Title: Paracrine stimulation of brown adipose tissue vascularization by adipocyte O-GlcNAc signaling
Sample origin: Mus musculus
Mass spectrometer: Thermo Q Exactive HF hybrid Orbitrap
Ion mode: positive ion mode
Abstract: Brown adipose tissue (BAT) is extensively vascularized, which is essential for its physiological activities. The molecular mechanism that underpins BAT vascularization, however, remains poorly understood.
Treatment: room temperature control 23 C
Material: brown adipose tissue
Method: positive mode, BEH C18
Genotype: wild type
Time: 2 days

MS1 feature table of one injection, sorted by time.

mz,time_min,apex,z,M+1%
190.9878,2.05,1.0e6,1,5
186.9565,2.05,5.3e5,-,-
128.9509,2.06,2.9e6,1,2
118.0864,2.08,2.6e6,-,-
348.0703,2.17,8.7e5,1,11
149.9612,2.23,2.1e6,-,-
102.1279,2.26,6.4e5,1,7
163.9768,2.28,4.1e6,-,-
84.9598,2.28,1.5e6,-,-
181.9875,2.28,1.2e6,-,-
184.9858,2.28,1.1e6,-,-
297.1081,2.28,6.6e5,1,13
118.0864,2.29,2.8e6,-,-
161.9698,2.29,7.2e5,-,-
143.9592,2.30,1.1e6,-,-
84.9598,2.31,1.5e6,-,-
149.9612,2.32,1.9e6,-,-
181.9874,2.32,1.2e6,-,-
182.9854,2.32,1.1e6,-,-
163.9768,2.33,4.5e6,-,-
194.1179,2.33,8.9e5,1,10
113.9639,2.34,2.2e6,-,-
159.9694,2.35,1.9e6,-,-
184.9858,2.35,1.2e6,-,-
204.1385,2.37,3.8e5,1,16
204.0869,2.38,6.8e5,1,9
144.0657,2.38,6.2e5,1,6
285.0829,2.40,1.9e6,1,10
153.0409,2.40,1.7e6,1,5
84.9598,2.42,1.6e6,-,-
128.9510,2.43,2.5e6,-,-
143.9592,2.43,1.1e6,-,-
116.9721,2.44,1.0e6,-,-
111.0234,2.45,3.3e5,-,-
149.9612,2.46,2.2e6,1,2
181.9875,2.47,1.6e6,-,-
127.0731,2.47,5.4e5,-,-
166.0864,2.52,3.1e6,-,-
181.9874,2.52,1.7e6,-,-
120.0809,2.52,1.1e6,-,-
123.0554,2.53,8.2e5,-,-
314.0911,2.53,3.1e5,2,22
84.9598,2.54,1.7e6,-,-
98.9843,2.55,1.7e6,-,-
143.9592,2.55,1.5e6,-,-
149.0599,2.55,7.2e5,-,-
182.9854,2.56,9.3e5,-,-
175.1117,2.56,5.2e5,-,-
103.0543,2.57,4.7e6,-,-
111.0811,2.58,1.6e6,-,-
73.0649,2.59,1.6e6,1,6
161.9815,2.59,5.4e5,-,-
116.9860,2.59,5.1e5,-,-
166.0789,2.59,3.0e5,-,-
181.9873,2.60,1.3e6,-,-
240.1018,2.60,3.0e5,-,-
149.0598,2.61,1.5e6,-,-
91.0542,2.61,4.0e5,-,-
287.0761,2.62,1.2e6,2,26
166.0774,2.62,4.6e5,-,-
166.0961,2.62,3.0e5,-,-
131.0492,2.63,2.3e6,1,11
114.9716,2.63,8.2e5,-,-
439.5970,2.63,5.0e5,2,30
111.0812,2.65,3.1e6,-,-
107.0492,2.65,1.3e6,1,8
158.0900,2.65,1.0e6,-,-
173.1099,2.65,5.8e5,-,-
267.0974,2.65,5.2e5,-,-
127.1044,2.66,3.1e6,1,10
131.0493,2.66,2.7e6,1,10
149.0599,2.66,2.1e6,1,10
140.0794,2.66,1.2e6,-,-
188.0683,2.66,1.1e6,1,12
176.1135,2.66,6.6e5,-,-
91.0542,2.66,5.7e5,1,11
114.0727,2.66,5.2e5,-,-
197.0986,2.66,4.5e5,-,-
143.9591,2.67,1.6e6,-,-
166.0914,2.68,1.2e6,-,-
118.0864,2.70,3.0e6,-,-
114.9717,2.70,7.7e5,-,-
127.0504,2.70,4.8e5,-,-
327.0594,2.70,4.0e5,2,25
247.1288,2.70,3.1e5,-,-
123.0554,2.71,8.4e5,-,-
298.1145,2.71,3.2e5,-,-
181.9874,2.73,1.9e6,-,-
84.9598,2.73,1.8e6,-,-
113.9638,2.74,1.9e6,-,-
116.9720,2.74,1.0e6,-,-
307.0792,2.76,1.1e6,2,21
128.9509,2.77,1.7e6,-,-
299.0818,2.79,3.3e6,2,22
161.9698,2.79,8.3e5,-,-
478.1082,2.80,8.1e5,1,14
113.9639,2.81,2.0e6,-,-
143.9592,2.81,1.4e6,-,-
189.1236,2.81,4.3e5,1,8
574.1299,2.82,3.0e5,1,20
328.1390,2.84,4.8e6,1,17
337.1692,2.84,2.0e6,1,6
310.1284,2.84,6.8e5,1,16
304.1503,2.84,2.9e5,-,-
204.1233,2.88,3.1e5,1,11
143.9592,2.89,1.4e6,-,-
118.0864,2.90,3.1e6,-,-
298.1285,2.91,5.4e5,1,15
223.1079,2.91,4.8e5,1,13
247.1289,2.93,3.4e6,1,11
161.9698,2.96,8.8e5,-,-
115.0755,2.96,3.6e5,-,-
84.9598,2.97,2.1e6,-,-
189.1236,2.98,4.3e5,1,8
167.9718,2.99,4.3e5,-,-
376.1714,2.99,3.5e5,1,19
143.9592,3.03,1.7e6,-,-
149.9612,3.04,2.8e6,-,-
125.0391,3.04,6.9e5,-,-
202.1077,3.04,6.4e5,1,13
260.1493,3.04,3.0e5,1,13
242.1000,3.05,4.9e6,1,9
319.0349,3.05,1.0e6,1,8
305.0556,3.05,6.0e5,1,10
320.0427,3.05,3.9e5,-,-
461.2111,3.05,3.8e5,-,-
125.9864,3.05,3.8e5,-,-
181.9874,3.07,2.3e6,-,-
217.1049,3.08,3.1e5,-,-
218.1390,3.08,3.1e5,-,-
170.0814,3.10,4.0e5,-,-
201.1237,3.11,4.1e5,-,-
229.1185,3.11,3.3e5,-,-
222.1127,3.12,7.0e5,1,12
128.9509,3.14,1.3e6,-,-
116.9721,3.15,1.2e6,1,3
384.1151,3.16,2.1e6,1,15
161.9698,3.16,9.4e5,-,-
149.9612,3.18,2.9e6,-,-
128.9509,3.18,1.3e6,-,-
161.9698,3.20,9.5e5,-,-
105.9349,3.20,6.0e5,-,-
181.9874,3.20,2.5e6,-,-
84.9598,3.21,2.3e6,-,-
143.9592,3.21,1.9e6,-,-
150.0853,3.21,6.0e5,-,-
148.1059,3.22,5.2e5,-,-
136.1060,3.22,4.4e5,-,-
125.9864,3.22,4.3e5,-,-
218.1388,3.22,4.2e5,1,13
97.9689,3.23,1.1e6,-,-
226.1233,3.23,4.1e5,1,26
174.0850,3.23,3.0e5,-,-
372.1812,3.24,1.7e6,1,17
165.1072,3.24,1.1e6,1,13
151.0916,3.24,9.8e5,1,11
137.1123,3.24,7.2e5,-,-
161.9697,3.24,6.5e5,-,-
149.0028,3.24,5.9e5,-,-
149.1123,3.24,4.0e5,-,-
164.1232,3.25,2.7e6,1,13
419.2498,3.25,2.4e6,1,23
131.9506,3.25,2.0e6,-,-
135.0966,3.25,1.7e6,1,10
163.1170,3.25,1.3e6,-,-
148.1060,3.25,1.1e6,1,9
122.0904,3.25,1.0e6,-,-
136.1060,3.25,1.0e6,-,-
232.1106,3.25,6.4e5,1,14
123.0966,3.25,6.0e5,-,-
260.1492,3.25,5.6e5,-,-
149.0791,3.25,5.5e5,-,-
134.0902,3.25,5.4e5,-,-
179.1229,3.25,5.4e5,-,-
139.9635,3.25,3.9e5,-,-
173.0790,3.25,3.9e5,-,-
174.0854,3.25,3.6e5,-,-
263.0399,3.25,3.6e5,-,-
121.0841,3.25,3.4e5,-,-
100.9569,3.25,3.4e5,-,-
162.1076,3.25,3.1e5,-,-
190.0835,3.26,7.0e5,-,-
414.2185,3.26,6.6e5,1,28
208.1163,3.26,5.6e5,-,-
367.1498,3.27,6.8e5,1,14
194.1178,3.27,4.9e5,-,-
118.0864,3.28,3.4e6,-,-
143.9592,3.28,2.0e6,-,-
161.9815,3.28,7.9e5,-,-
132.0809,3.28,7.3e5,-,-
139.0731,3.28,6.3e5,-,-
191.9720,3.28,5.6e5,-,-
214.1186,3.28,5.2e5,-,-
170.0602,3.28,4.0e5,1,20
159.0919,3.29,2.0e6,1,10
146.0602,3.29,1.8e6,1,11
132.9584,3.29,1.6e6,-,-
73.0649,3.29,1.3e6,-,-
130.0653,3.29,1.3e6,1,10
118.0652,3.29,9.4e5,1,10
